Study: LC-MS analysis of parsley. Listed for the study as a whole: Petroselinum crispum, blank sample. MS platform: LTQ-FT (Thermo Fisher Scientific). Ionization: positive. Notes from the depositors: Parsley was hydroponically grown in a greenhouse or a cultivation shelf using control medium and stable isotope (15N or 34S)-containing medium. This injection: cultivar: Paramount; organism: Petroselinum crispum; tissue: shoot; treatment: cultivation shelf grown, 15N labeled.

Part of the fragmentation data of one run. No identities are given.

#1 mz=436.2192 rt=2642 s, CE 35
141.0312: 5; 188.0919: 9; 193.0910: 7; 220.8815: 5; 255.2901: 5; 271.1633: 10; 274.2760: 35; 289.0864: 8; 312.1723: 10; 320.3681: 11; 371.3976: 8; 376.4596: 15; 386.3272: 8; 387.1865: 5; 391.4409: 6; 392.8415: 17; 394.2607: 7; 408.4007: 36; 417.4404: 100; 418.2663: 39; 419.2282: 10

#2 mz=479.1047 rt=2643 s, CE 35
191.0686: 7; 213.1488: 38; 214.1609: 11; 231.0526: 6; 249.0310: 6; 253.2930: 9; 302.1901: 11; 302.8958: 4; 311.2217: 12; 312.2886: 7; 313.2515: 5; 316.0965: 5; 317.1970: 28; 329.2186: 30; 330.3243: 100; 331.2944: 59; 347.2487: 6; 348.2250: 23; 349.3351: 14; 375.3667: 5; 397.0789: 4; 402.3386: 6; 433.4089: 5; 434.3470: 7; 435.3106: 7; 443.0789: 35; 460.3661: 38; 461.1696: 89

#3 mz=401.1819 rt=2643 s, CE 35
145.0697: 1; 153.1694: 1; 154.9965: 1; 159.0514: 3; 177.0312: 2; 179.0901: 2; 181.0782: 1; 187.1803: 1; 197.1898: 2; 201.0990: 1; 206.9740: 1; 219.1384: 2; 225.1696: 6; 233.0710: 2; 243.1352: 5; 257.2211: 2; 261.1432: 5; 271.1335: 3; 289.2952: 1; 297.1105: 2; 301.0730: 5; 319.1611: 4; 325.1279: 1; 339.1055: 4; 347.1597: 4; 365.1943: 8; 383.1949: 100; 391.9628: 1

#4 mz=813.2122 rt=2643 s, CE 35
271.0739: 52; 312.9854: 1; 337.3900: 2; 403.2808: 8; 433.0095: 6; 475.1996: 2; 519.2206: 100; 561.2975: 1; 565.1429: 4; 627.2746: 2; 645.1445: 7; 651.2257: 79; 663.2582: 23; 681.2245: 11; 716.0516: 1; 727.2388: 1; 757.2422: 1; 759.4332: 3; 769.3799: 4; 777.2829: 6; 780.3922: 1; 781.3954: 2; 795.1106: 30

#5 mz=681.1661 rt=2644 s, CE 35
213.0831: 5; 231.1018: 10; 255.2003: 3; 273.1794: 3; 317.1353: 4; 335.0952: 5; 359.1942: 3; 377.1935: 4; 395.1169: 100; 481.2657: 2; 499.1904: 12; 516.0137: 2; 517.0820: 22; 541.2643: 1; 595.1253: 1; 662.2501: 1; 663.3438: 2

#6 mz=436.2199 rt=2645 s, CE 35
269.2341: 19; 274.3187: 54; 284.0916: 19; 289.9271: 16; 304.1600: 14; 313.3305: 10; 331.0603: 12; 333.3481: 26; 348.4157: 11; 357.3737: 23; 390.1324: 30; 391.2086: 13; 399.8925: 7; 417.3472: 100; 418.2949: 58; 419.1444: 43; 421.4942: 20; 422.1739: 15; 425.9174: 42; 429.8788: 38

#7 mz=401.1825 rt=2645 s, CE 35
121.0227: 2; 147.0059: 3; 151.0918: 3; 154.9770: 2; 167.0246: 2; 173.0298: 2; 174.9189: 2; 188.9529: 4; 197.1307: 4; 207.1639: 2; 215.0873: 5; 219.2478: 3; 225.1238: 10; 243.0817: 7; 261.3193: 5; 279.2390: 2; 289.0267: 2; 301.0172: 7; 315.1194: 4; 319.3663: 2; 337.2281: 2; 339.2885: 4; 342.8784: 2; 347.1202: 5; 357.2746: 2; 365.2234: 16; 373.1003: 2; 383.2473: 100

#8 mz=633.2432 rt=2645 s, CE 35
255.2095: 3; 317.2257: 4; 385.2452: 4; 427.3346: 5; 435.1534: 5; 447.2188: 8; 449.3929: 6; 455.4551: 3; 457.3247: 4; 471.4042: 13; 483.3214: 3; 538.2842: 3; 541.2101: 3; 547.3552: 5; 552.4166: 4; 559.2972: 5; 571.2762: 9; 573.4194: 3; 579.5389: 14; 589.4036: 49; 594.1353: 4; 597.2170: 12; 598.2908: 3; 601.4970: 2; 603.3078: 4; 613.2831: 3; 614.7042: 14; 615.3171: 100

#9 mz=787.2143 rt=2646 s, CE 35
287.1460: 35; 317.1914: 6; 329.2280: 7; 339.0531: 22; 341.2554: 3; 359.0939: 3; 429.2920: 3; 449.1741: 26; 463.3172: 3; 467.2622: 13; 479.1412: 3; 493.3080: 7; 511.2431: 5; 525.2462: 10; 615.2656: 18; 625.3522: 6; 633.3143: 3; 635.3430: 3; 646.4024: 9; 647.3313: 34; 710.3325: 3; 711.3221: 19; 736.7691: 7; 737.4352: 13; 754.4070: 25; 755.3371: 100; 768.2144: 5; 769.2958: 14

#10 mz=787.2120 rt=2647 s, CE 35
287.1154: 50; 317.2497: 8; 321.2122: 5; 329.2041: 7; 339.1967: 33; 429.3066: 3; 431.1181: 3; 449.1746: 47; 463.1001: 3; 467.4065: 10; 479.0773: 5; 493.2335: 7; 511.1329: 8; 525.2905: 10; 607.1296: 4; 614.6898: 5; 615.3847: 15; 625.2418: 11; 646.3245: 5; 647.2606: 34; 710.3966: 5; 711.3746: 20; 736.2108: 3; 737.3787: 16; 754.3275: 23; 755.3105: 100; 768.1767: 4; 769.2645: 16

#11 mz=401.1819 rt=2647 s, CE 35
118.9712: 1; 145.0223: 3; 175.1367: 2; 177.0188: 2; 181.1583: 1; 189.1467: 2; 195.1751: 1; 197.0815: 4; 201.0506: 2; 219.0713: 3; 225.1650: 6; 231.0519: 2; 243.0481: 8; 253.0691: 3; 261.2234: 7; 271.1202: 2; 279.2493: 2; 283.1255: 2; 287.0778: 2; 288.9447: 5; 301.0909: 5; 315.2133: 1; 319.1392: 5; 339.3467: 2; 340.2639: 2; 347.2068: 3; 365.2469: 11; 383.2208: 100

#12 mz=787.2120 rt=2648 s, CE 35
287.2041: 79; 317.1709: 10; 321.1314: 7; 329.2574: 14; 339.1211: 58; 359.2608: 3; 431.1934: 3; 449.0853: 69; 463.2961: 4; 467.3096: 7; 479.1978: 8; 493.2838: 5; 511.1372: 5; 525.2736: 11; 607.2619: 5; 615.2595: 12; 624.6650: 4; 625.2953: 18; 647.2717: 29; 648.2920: 8; 665.2596: 3; 711.2644: 19; 712.3555: 3; 737.3571: 15; 738.3888: 3; 755.2888: 100; 756.4055: 21; 769.1805: 17

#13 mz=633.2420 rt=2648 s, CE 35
271.1875: 3; 272.0096: 3; 317.2957: 7; 321.3269: 3; 367.1794: 5; 385.3027: 9; 433.2833: 4; 449.3696: 6; 469.3054: 4; 471.2832: 4; 479.3181: 3; 499.3226: 4; 501.2231: 5; 512.9941: 4; 521.3774: 3; 544.9958: 3; 547.3773: 4; 555.6080: 5; 557.1605: 3; 569.6801: 3; 571.3437: 6; 573.2668: 4; 589.4569: 32; 597.2538: 13; 600.1182: 4; 601.3032: 5; 614.5565: 10; 615.2885: 100

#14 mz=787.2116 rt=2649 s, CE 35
287.0609: 100; 309.1217: 3; 317.2043: 13; 321.1275: 8; 329.1712: 14; 339.1585: 59; 359.1840: 3; 431.2520: 4; 449.1203: 79; 463.2755: 3; 467.1857: 7; 479.0596: 10; 493.3406: 7; 511.2802: 5; 525.3586: 7; 607.2509: 6; 615.2094: 14; 624.5560: 4; 625.2405: 20; 646.4384: 9; 647.3406: 24; 710.2704: 4; 711.3466: 20; 737.2654: 14; 754.4238: 21; 755.3182: 81; 768.4308: 8; 769.3813: 16

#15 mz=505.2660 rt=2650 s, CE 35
181.0309: 15; 211.0807: 9; 232.9945: 13; 253.7956: 11; 259.1840: 6; 279.2223: 9; 289.1115: 6; 317.1214: 9; 343.1590: 10; 350.2681: 8; 353.3209: 6; 368.7887: 6; 373.2935: 28; 387.2534: 8; 417.1142: 8; 419.4934: 8; 424.0387: 6; 441.2525: 7; 443.3330: 6; 457.4924: 16; 459.2821: 35; 461.1773: 36; 462.0251: 6; 469.3218: 13; 477.3795: 18; 486.7819: 15; 487.4257: 100; 491.1081: 10

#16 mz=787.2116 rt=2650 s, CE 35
287.0954: 100; 309.0917: 5; 317.1812: 18; 321.1843: 11; 329.2413: 16; 339.0538: 69; 359.2276: 3; 431.1514: 5; 449.1799: 89; 467.2910: 6; 479.1693: 11; 493.2654: 5; 511.0956: 4; 525.2577: 7; 607.2424: 4; 615.3256: 6; 625.1401: 31; 647.1996: 24; 648.3218: 3; 665.2336: 3; 711.3253: 11; 712.3702: 3; 737.3165: 13; 738.2097: 3; 755.2827: 73; 756.3577: 15; 769.2545: 15; 770.3812: 3

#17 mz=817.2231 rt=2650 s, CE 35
276.1373: 5; 287.1834: 100; 329.2738: 13; 351.1306: 22; 369.1225: 82; 375.3721: 5; 431.2070: 6; 449.1891: 64; 511.4298: 10; 551.3038: 5; 553.1486: 6; 593.5381: 50; 622.3614: 8; 630.6090: 5; 636.9474: 8; 649.0618: 7; 654.1828: 7; 655.1656: 26; 656.5477: 5; 663.1827: 6; 673.9674: 10; 723.4042: 5; 772.0445: 14; 780.8724: 18; 784.3513: 14; 785.3913: 8; 798.3301: 22; 799.2593: 23

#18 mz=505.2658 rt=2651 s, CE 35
211.0373: 10; 318.1801: 8; 329.7677: 7; 338.9351: 7; 341.2201: 18; 343.0732: 37; 373.0634: 53; 405.3274: 14; 417.4718: 8; 425.2284: 22; 438.1101: 18; 443.3252: 45; 461.3496: 22; 477.0311: 8; 487.2871: 100

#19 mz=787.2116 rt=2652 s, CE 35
287.1782: 100; 288.1385: 3; 309.1438: 6; 317.1839: 18; 321.0933: 14; 329.2021: 16; 339.0391: 75; 359.2560: 5; 431.1342: 7; 449.1791: 100; 463.2623: 5; 467.2970: 10; 479.1459: 17; 493.3397: 4; 511.1130: 6; 525.2607: 5; 607.1989: 7; 615.3311: 8; 625.1945: 31; 633.1220: 3; 647.2772: 24; 648.4136: 5; 711.3738: 16; 737.2648: 11; 738.2429: 6; 755.3096: 68; 756.3077: 17; 769.2350: 22

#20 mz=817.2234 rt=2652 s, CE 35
271.1888: 3; 287.1846: 100; 299.0969: 5; 329.1297: 10; 339.3620: 3; 345.3961: 6; 351.1958: 10; 369.0515: 68; 394.9394: 4; 449.1424: 73; 483.4490: 5; 493.3699: 4; 538.2443: 3; 592.7270: 6; 593.4526: 15; 622.4196: 5; 631.5661: 4; 637.0999: 5; 653.3664: 4; 654.5140: 11; 655.2415: 17; 726.2624: 3; 773.3893: 7; 779.9700: 5; 781.4357: 3; 785.5847: 4; 798.3129: 33; 799.2791: 3

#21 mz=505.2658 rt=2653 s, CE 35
181.0007: 5; 195.1440: 4; 213.1218: 9; 233.0865: 3; 248.9569: 3; 258.1936: 3; 274.2110: 11; 312.9664: 4; 317.2397: 4; 320.9597: 7; 325.0807: 4; 329.2361: 5; 333.1914: 4; 339.1412: 8; 373.0269: 6; 374.2217: 5; 377.1902: 100; 382.2840: 3; 394.4401: 3; 441.1517: 4; 444.1172: 4; 445.4213: 3; 460.3046: 7; 471.0907: 16; 475.1837: 4; 479.3911: 3; 488.1248: 8; 497.5755: 12

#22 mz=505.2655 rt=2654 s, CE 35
166.9397: 10; 257.1837: 19; 313.1259: 10; 329.1866: 8; 400.6738: 8; 416.6918: 13; 419.1293: 10; 429.1079: 8; 431.3426: 10; 439.0575: 8; 445.2211: 8; 457.1127: 15; 461.4056: 22; 469.5409: 10; 473.3716: 10; 487.3940: 100

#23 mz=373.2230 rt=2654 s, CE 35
117.0477: 1; 119.1162: 10; 123.0387: 1; 133.0315: 2; 135.0147: 15; 175.0410: 16; 193.0773: 32; 211.0609: 100; 251.2229: 1; 268.1852: 1; 313.9779: 1; 328.1324: 1; 354.4138: 6; 355.2356: 13

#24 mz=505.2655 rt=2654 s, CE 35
255.0398: 7; 285.9141: 3; 302.3271: 6; 309.1310: 4; 313.9465: 7; 317.2978: 4; 321.0115: 10; 328.1873: 3; 338.9158: 4; 374.0605: 5; 377.1860: 100; 386.2751: 3; 387.1401: 3; 393.1985: 8; 394.7611: 7; 414.8494: 4; 429.1536: 3; 430.4870: 3; 434.0982: 5; 441.8097: 6; 442.7152: 5; 463.3578: 9; 478.4788: 8; 479.1777: 4; 482.7960: 7; 488.3420: 26; 489.3319: 4; 491.3918: 6

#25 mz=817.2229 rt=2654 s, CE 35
287.1534: 74; 329.3947: 6; 351.2350: 7; 369.1870: 68; 425.2142: 4; 449.2018: 100; 493.0722: 7; 522.1764: 4; 586.6442: 4; 592.4456: 7; 593.3458: 30; 622.3177: 11; 637.2343: 10; 640.7242: 5; 648.3671: 5; 653.0264: 11; 654.3633: 44; 655.2139: 12; 697.1587: 4; 731.9883: 4; 753.0676: 5; 755.3631: 9; 772.0775: 14; 780.4672: 10; 784.5782: 15; 786.4705: 6; 798.5151: 38; 799.3503: 38

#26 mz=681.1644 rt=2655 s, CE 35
213.1094: 7; 231.1108: 9; 255.1379: 3; 273.1325: 4; 291.1326: 1; 317.1851: 4; 335.1846: 6; 359.1253: 1; 377.1177: 3; 395.1007: 100; 396.0818: 9; 481.1639: 3; 499.1138: 14; 500.1057: 2; 517.0522: 28; 518.1572: 3; 559.1403: 1; 663.3574: 1

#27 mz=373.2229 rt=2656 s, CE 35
108.9955: 2; 119.0181: 8; 133.0228: 4; 135.0254: 12; 175.1452: 12; 193.0984: 30; 211.0584: 100; 329.1527: 2; 337.2452: 1; 354.2847: 2; 355.3059: 9; 358.0078: 1

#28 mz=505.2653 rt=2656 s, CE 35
162.7996: 4; 181.1325: 11; 223.2530: 6; 263.1529: 3; 269.3098: 4; 312.7169: 7; 321.1084: 24; 333.2680: 6; 339.0315: 9; 348.3542: 4; 352.2155: 4; 359.2115: 4; 373.2486: 16; 373.9968: 13; 377.2216: 100; 407.2076: 5; 418.1194: 7; 420.9350: 7; 425.2415: 13; 429.0719: 8; 433.8654: 5; 440.9114: 5; 443.4325: 6; 459.9771: 14; 471.0939: 11; 474.3896: 4; 484.2978: 8; 488.2878: 33

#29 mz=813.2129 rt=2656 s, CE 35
271.1472: 53; 313.0850: 2; 403.1836: 4; 433.2385: 4; 475.1746: 2; 519.1307: 100; 561.1039: 1; 565.2453: 3; 645.1802: 1; 651.1928: 91; 663.2258: 3; 681.2012: 3; 727.1035: 1; 795.3137: 8

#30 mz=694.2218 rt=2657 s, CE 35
205.0876: 24; 213.1075: 10; 231.0339: 16; 234.7412: 5; 247.0242: 38; 249.0567: 6; 271.1743: 20; 272.9933: 24; 289.2122: 51; 339.0545: 26; 357.0977: 25; 375.1104: 16; 393.0531: 56; 411.0181: 10; 425.1311: 13; 428.8420: 25; 443.1568: 48; 446.0897: 6; 461.0739: 100; 478.9103: 55; 497.0060: 10; 649.3564: 7; 658.0251: 6; 661.4067: 13; 662.3293: 9; 666.4468: 13; 675.2553: 18; 676.4771: 19

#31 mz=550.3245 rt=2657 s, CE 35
193.0086: 3; 211.0337: 13; 373.0084: 100; 387.4423: 4; 420.0715: 2; 504.3725: 23; 505.1107: 33; 506.4915: 3; 513.3760: 1; 514.3354: 1; 521.8270: 1; 531.5729: 4; 532.3032: 9; 540.4157: 1

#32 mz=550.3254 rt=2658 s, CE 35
175.0274: 2; 193.0500: 2; 211.0762: 13; 373.0102: 100; 461.4785: 1; 486.3914: 1; 504.4095: 19; 505.1409: 29; 506.2056: 1; 514.4800: 1; 530.5617: 2; 531.4641: 3; 532.2975: 7; 534.2150: 1

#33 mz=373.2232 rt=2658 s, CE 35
107.0872: 2; 109.0346: 1; 109.9438: 2; 119.0229: 6; 120.0827: 3; 134.9892: 3; 136.1768: 12; 147.9904: 2; 155.0695: 2; 175.0995: 4; 176.1876: 19; 186.0562: 1; 193.1019: 17; 194.0032: 38; 211.2325: 68; 212.1696: 100; 272.2054: 4; 275.2664: 2; 276.7510: 2; 299.8679: 2; 305.7664: 3; 311.7038: 3; 333.0843: 41; 349.0739: 2; 349.8609: 1; 351.0394: 8; 356.0121: 24; 358.8314: 3

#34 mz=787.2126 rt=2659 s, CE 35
287.0610: 27; 288.1296: 27; 317.1473: 16; 318.2005: 8; 339.0554: 18; 340.1939: 12; 449.1500: 19; 450.1956: 26; 451.2569: 7; 467.3420: 6; 468.3328: 6; 479.0612: 10; 480.2807: 10; 493.1229: 6; 494.1896: 7; 526.3851: 7; 624.1972: 8; 626.2396: 10; 648.7505: 5; 712.2908: 20; 713.4527: 9; 738.3131: 46; 739.3553: 18; 755.6802: 10; 756.3722: 100; 757.3696: 31; 770.3115: 61; 771.2677: 18

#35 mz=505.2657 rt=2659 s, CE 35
241.2130: 11; 285.1583: 9; 289.3018: 7; 314.0259: 7; 320.8577: 14; 321.7635: 6; 327.2816: 11; 339.1076: 12; 345.0916: 20; 349.1917: 11; 353.2048: 8; 373.0752: 7; 375.0932: 16; 378.2789: 18; 395.1771: 9; 402.1900: 5; 409.2421: 6; 421.6538: 5; 427.3568: 5; 449.7194: 7; 454.3157: 7; 461.3255: 9; 463.2983: 21; 471.4077: 21; 474.8073: 10; 489.2650: 100; 490.8844: 10; 498.0058: 22

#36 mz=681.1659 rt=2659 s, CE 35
213.0847: 6; 231.0258: 8; 255.1695: 2; 271.2142: 2; 273.0175: 4; 291.1507: 1; 301.1315: 1; 317.1412: 3; 335.0742: 6; 359.1320: 1; 377.0688: 3; 395.0879: 100; 396.2180: 14; 481.1674: 2; 499.1021: 13; 500.1905: 2; 517.0534: 25; 518.1291: 4; 549.3182: 1; 558.9907: 1

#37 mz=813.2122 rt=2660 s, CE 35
271.0705: 47; 272.0475: 3; 403.2684: 3; 433.1959: 5; 475.1995: 3; 519.1450: 100; 520.1741: 7; 565.1536: 3; 651.1658: 86; 652.2444: 8; 663.3118: 1; 727.1326: 2; 795.2084: 3

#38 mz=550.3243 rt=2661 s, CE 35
178.9019: 1; 211.1341: 10; 311.3536: 1; 327.2070: 1; 358.2823: 2; 365.2070: 1; 367.4401: 1; 373.1071: 100; 416.7247: 1; 424.2381: 1; 433.9977: 1; 460.3650: 1; 469.3753: 2; 476.2786: 1; 488.3624: 1; 496.0490: 1; 500.4977: 2; 503.3853: 2; 504.9319: 62; 514.3611: 1; 529.7849: 1; 531.5555: 5; 532.4617: 9; 533.8075: 2; 534.7267: 1

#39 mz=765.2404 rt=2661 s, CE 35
289.1815: 2; 301.1847: 2; 421.2050: 5; 549.2181: 2; 589.1318: 2; 595.1965: 2; 633.1330: 1; 681.1845: 70; 720.5707: 12; 721.2663: 100; 746.3638: 2; 747.2884: 6

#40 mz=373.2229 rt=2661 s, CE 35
120.0261: 23; 130.0990: 2; 133.0372: 3; 136.0989: 7; 175.1819: 12; 176.0062: 20; 193.1252: 17; 194.1489: 19; 211.0001: 53; 212.1168: 100; 217.1344: 4; 245.2292: 6; 248.9630: 4; 312.3257: 11; 315.2144: 10; 318.0405: 4; 327.3026: 3; 329.3212: 4; 333.0472: 59; 338.9219: 4; 342.1063: 4; 343.6735: 7; 350.2488: 4; 351.0527: 5; 351.7961: 5; 355.3620: 11; 356.3375: 43; 358.3798: 16

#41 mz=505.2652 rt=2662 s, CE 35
258.8904: 9; 271.3265: 4; 293.3257: 4; 309.2943: 9; 321.9435: 21; 337.2076: 5; 339.6667: 8; 341.3077: 7; 375.0847: 11; 377.2314: 6; 381.4627: 5; 399.1392: 4; 411.3691: 4; 445.4483: 8; 446.2456: 5; 448.2400: 10; 461.1658: 8; 463.4140: 10; 471.2730: 12; 475.4282: 5; 479.2805: 5; 480.2149: 4; 483.2811: 8; 485.0386: 9; 489.2055: 100; 490.1631: 6; 491.2943: 4; 498.1138: 9

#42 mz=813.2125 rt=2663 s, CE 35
271.1243: 45; 272.1981: 2; 403.2960: 3; 433.1681: 5; 475.2049: 2; 519.1917: 100; 520.2582: 5; 565.2825: 2; 651.1631: 82; 652.1486: 6; 681.1457: 1; 727.2026: 2; 795.1865: 2

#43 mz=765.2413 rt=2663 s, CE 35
289.2134: 1; 301.1936: 3; 421.3520: 4; 549.2819: 3; 589.1460: 2; 595.2197: 1; 681.2728: 61; 721.2136: 100; 746.2691: 1; 747.2445: 5

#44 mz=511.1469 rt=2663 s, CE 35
191.0742: 3; 245.1318: 97; 263.0716: 43; 335.3014: 6; 430.3073: 1; 449.3883: 1; 467.3997: 1; 472.9844: 1; 474.7360: 1; 475.4207: 1; 479.3082: 8; 481.4703: 1; 493.1423: 100

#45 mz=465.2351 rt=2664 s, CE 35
254.2504: 11; 289.2331: 18; 301.1605: 8; 303.1375: 100; 312.2537: 10; 313.2018: 14; 325.0673: 19; 326.0040: 10; 327.0375: 8; 333.2541: 26; 370.4353: 13; 379.3770: 10; 387.4428: 12; 392.3277: 23; 404.3304: 10; 405.3445: 13; 419.2074: 7; 421.3545: 32; 429.0643: 34; 435.1951: 24; 437.4992: 11; 438.3031: 12; 446.3841: 15; 447.3439: 98; 449.9252: 25

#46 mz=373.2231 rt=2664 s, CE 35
176.0829: 5; 194.2147: 7; 194.9692: 6; 211.0793: 55; 212.0906: 73; 217.1408: 5; 248.9070: 4; 285.2026: 6; 295.9996: 7; 312.1146: 15; 313.1848: 6; 313.9324: 10; 316.1658: 10; 320.8465: 6; 324.0681: 7; 328.2045: 7; 333.0486: 100; 338.2032: 8; 339.0614: 7; 342.3606: 10; 343.1203: 5; 344.7599: 6; 346.0577: 9; 353.2872: 5; 356.3565: 41; 357.3115: 12; 358.2575: 38; 359.2059: 4

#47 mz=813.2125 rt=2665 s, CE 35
271.0853: 46; 272.2103: 1; 403.2626: 3; 433.2114: 6; 475.2185: 2; 519.2245: 100; 520.2313: 5; 565.2321: 3; 651.1614: 82; 652.1370: 5; 681.1432: 1; 727.1946: 2; 795.3430: 2

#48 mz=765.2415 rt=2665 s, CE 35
289.2312: 1; 301.2079: 2; 421.3019: 5; 549.2694: 2; 589.3326: 1; 595.2345: 2; 633.2228: 1; 681.1855: 56; 721.1885: 100; 747.3554: 5

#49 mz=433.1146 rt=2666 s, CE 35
126.0029: 2; 157.0536: 2; 165.0369: 2; 179.1249: 2; 185.0324: 6; 207.1498: 2; 235.1228: 1; 242.1615: 1; 265.3222: 1; 271.0756: 100; 277.0129: 1; 301.3503: 2; 326.6765: 1; 331.2923: 1; 343.2075: 2; 349.3177: 1; 351.3114: 4; 367.3193: 1; 372.2248: 1; 387.3062: 2; 388.2834: 6; 389.3626: 4; 391.4822: 5; 396.4822: 3; 405.2041: 6; 414.3375: 9; 415.3230: 26

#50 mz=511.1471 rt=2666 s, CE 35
191.1572: 4; 230.9604: 1; 245.0679: 100; 263.1219: 49; 335.2251: 11; 349.2770: 1; 379.2528: 1; 388.1776: 1; 394.3739: 1; 408.8342: 1; 467.3494: 4; 473.1451: 1; 475.0018: 1; 478.2800: 1; 479.2629: 4; 493.1591: 87

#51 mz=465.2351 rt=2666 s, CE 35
153.0033: 8; 243.0528: 8; 289.0996: 14; 297.0492: 8; 303.1345: 19; 312.1156: 10; 313.2366: 7; 317.0169: 10; 325.1063: 7; 335.3952: 7; 343.2168: 5; 348.3848: 5; 369.0173: 10; 375.2260: 8; 383.7283: 6; 388.9077: 11; 390.9832: 6; 402.8390: 15; 406.4238: 18; 419.3257: 12; 422.2481: 10; 422.9325: 8; 429.3597: 15; 437.2901: 25; 447.2612: 100; 451.1435: 7; 456.6880: 14
